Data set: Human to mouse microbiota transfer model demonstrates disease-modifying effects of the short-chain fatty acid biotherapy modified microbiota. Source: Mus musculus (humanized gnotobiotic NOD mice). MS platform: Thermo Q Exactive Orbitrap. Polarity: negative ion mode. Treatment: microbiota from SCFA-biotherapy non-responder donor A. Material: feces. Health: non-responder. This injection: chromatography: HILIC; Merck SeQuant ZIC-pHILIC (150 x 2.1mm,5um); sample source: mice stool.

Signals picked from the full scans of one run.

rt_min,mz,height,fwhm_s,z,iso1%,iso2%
9.35,372.2214,2.2e5,16,-,-,-
9.37,131.0349,6.2e5,29,-,-,-
9.37,248.0565,5.1e5,15,-,-,-
9.37,214.0357,3.4e5,29,-,-,-
9.37,282.0617,3.4e5,26,-,-,-
9.37,195.0325,2.9e5,38,-,-,-
9.37,174.0488,2.6e5,16,-,-,-
9.37,369.1122,2.4e5,6,-,-,-
9.37,404.6955,2.3e5,13,-,-,-
9.37,254.1148,2.2e5,14,-,-,-
9.38,238.0833,1.1e6,36,-,-,-
9.38,121.0582,9.6e5,16,-,-,-
9.38,116.0716,9.5e5,26,-,-,-
9.38,399.0820,7.5e5,25,2,45,-
9.38,268.0946,5.5e5,43,-,-,-
9.38,173.0931,4.8e5,23,-,-,-
9.40,332.0777,1.6e6,18,1,22,-
9.40,276.0736,1.6e6,18,-,-,-
9.40,229.0829,7.2e5,34,-,-,-
9.40,331.1194,3.3e5,20,-,-,-
9.40,181.0982,3.0e5,26,-,-,-
9.40,799.1695,2.9e5,18,-,-,-
9.40,329.1351,2.5e5,15,-,-,-
9.41,271.1305,3.0e5,43,-,-,-
9.41,398.1304,2.9e5,14,-,-,-
9.41,399.1873,2.7e5,23,-,-,-
9.41,316.0340,2.6e5,7,-,-,-
9.41,298.5712,2.3e5,37,-,-,-
9.43,223.1086,1.0e6,19,-,-,-
9.43,121.0295,9.2e5,18,-,-,-
9.43,182.0541,6.5e5,16,-,-,-
9.43,159.0775,3.9e5,25,-,-,-
9.43,161.0649,2.3e5,21,-,-,-
9.43,227.0230,2.3e5,14,-,-,-
9.45,273.0618,1.4e6,26,-,-,-
9.45,432.1227,4.6e5,18,-,-,-
9.45,123.0564,3.8e5,31,-,-,-
9.45,172.0461,2.7e5,7,-,-,-
9.46,267.0478,8.0e5,17,-,-,-
9.46,240.0280,5.7e5,16,-,-,-
